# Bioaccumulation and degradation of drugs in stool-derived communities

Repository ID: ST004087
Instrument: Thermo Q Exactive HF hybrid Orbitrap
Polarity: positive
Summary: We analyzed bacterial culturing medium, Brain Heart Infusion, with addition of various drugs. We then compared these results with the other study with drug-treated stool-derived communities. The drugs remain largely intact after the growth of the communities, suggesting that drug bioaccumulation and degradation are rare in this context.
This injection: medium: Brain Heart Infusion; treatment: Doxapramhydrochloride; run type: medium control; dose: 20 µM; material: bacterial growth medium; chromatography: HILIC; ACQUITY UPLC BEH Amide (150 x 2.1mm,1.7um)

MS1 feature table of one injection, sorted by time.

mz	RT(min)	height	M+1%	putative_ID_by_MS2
144.9822	0.34	1.9e8	4
214.0897	0.34	1.3e8	10
141.9586	0.34	1.1e8	3
113.9639	0.34	3.3e7	2
114.0916	0.34	1.6e7	-
103.9559	0.34	1.6e7	-
121.9663	0.34	1.4e7	-
139.9634	0.34	6.8e6	4
105.9541	0.34	6.7e6	-
116.1072	0.34	6.0e6	-
123.9645	0.34	5.8e6	-
287.8890	0.34	3.4e7	7
159.9693	0.34	2.3e7	3
328.9156	0.34	2.3e7	9
305.8995	0.34	1.4e7	8
182.9852	0.35	1.2e8	4
163.1329	0.35	9.8e6	9
180.9899	0.35	7.3e6	6
186.9810	0.35	6.5e6	-
139.9880	0.35	5.1e6	-
589.3972	0.36	1.5e7	41	C33H57N4OS2+
385.2455	0.38	5.0e7	20	C19H37N4S2+
569.4061	0.38	6.7e6	36
459.2407	0.40	6.8e6	23
431.2093	0.40	8.7e6	21
211.0867	0.40	5.5e6	16	C13H11N2O+
199.1127	0.41	1.2e7	-
390.3216	0.41	9.2e6	21
531.1342	0.41	4.8e6	24
137.1074	0.42	1.9e7	-	C8H13N2+
432.2383	0.42	1.7e7	-
362.2904	0.42	1.0e7	-
415.2118	0.42	7.2e6	-
149.1173	0.42	6.7e6	-
327.2532	0.42	5.5e6	-
123.0919	0.42	2.1e7	6
461.2948	0.42	7.4e6	23
109.0763	0.43	8.2e7	6	C6H9N2+
110.0203	0.43	3.7e7	-
121.0684	0.43	1.8e7	-	C5H13OS+
352.0956	0.43	1.2e7	17
138.9954	0.43	1.1e7	-
102.1281	0.43	9.9e6	6	C6H16N+
84.0812	0.43	8.5e6	-
105.0371	0.43	7.8e6	4
154.9903	0.43	6.7e6	-
111.0919	0.43	6.5e6	-
180.1019	0.43	5.2e6	11
211.1442	0.44	9.2e7	12
197.1286	0.44	4.0e7	11
328.9155	0.44	2.3e7	11
287.8889	0.44	1.3e7	8
345.0535	0.44	7.3e6	17
60.0450	0.44	7.1e6	-
167.1180	0.44	6.4e6	10
265.0973	0.44	6.3e6	19
305.8995	0.44	5.6e6	-
245.1286	0.44	7.3e7	15
156.1020	0.44	8.4e6	6	C8H14NO2+
144.0478	0.44	7.8e6	7
284.1394	0.44	5.3e6	17
229.1006	0.45	2.3e7	11	C10H17N2O2S+
152.0707	0.45	8.4e6	7	C8H10NO2+
132.1020	0.46	1.3e7	-	C6H14NO2+
153.1023	0.46	1.1e7	9	C8H13N2O+
165.1023	0.46	1.0e7	10	C9H13N2O+
118.0865	0.46	8.0e6	-
94.8080	0.46	6.7e6	-
329.0254	0.46	4.9e6	14
379.2380	0.47	1.3e9	27
94.8082	0.47	1.5e7	-
94.8101	0.47	9.9e6	-
338.0799	0.47	7.3e6	15
757.4686	0.47	6.6e6	52
437.2916	0.47	5.0e6	29
401.2201	0.48	5.1e6	25
96.0447	0.48	5.3e6	-
241.1547	0.51	7.8e6	14	C12H21N2O3+
202.1438	0.52	5.1e6	9	C10H20NO3+
110.0203	0.52	1.2e7	-
139.0866	0.53	2.9e7	7	C7H11N2O+
93.0372	0.53	1.7e7	3
195.1129	0.53	9.1e6	12	C10H15N2O2+
227.1390	0.53	5.8e6	14	C11H19N2O3+
79.0216	0.53	1.3e7	-
142.0863	0.53	6.8e6	-
86.0604	0.54	2.0e7	5
430.2009	0.54	9.4e6	21	C19H32N3O6S+
114.0552	0.55	5.3e6	6	C5H8NO2+
100.0760	0.55	9.7e7	5
219.9726	0.55	5.5e7	4
261.1235	0.55	1.4e7	19	cyclo(tyrosyl-prolyl), C14H16N2O3 [M+H]+
361.0483	0.55	7.3e6	16
196.9567	0.55	5.1e6	-
178.9460	0.56	2.1e7	-
135.4995	0.57	5.5e6	-
79.0216	0.57	3.7e9	2
63.9982	0.58	2.3e7	-
80.0212	0.58	4.6e7	3
110.0603	0.58	2.7e7	-	C6H8NO+
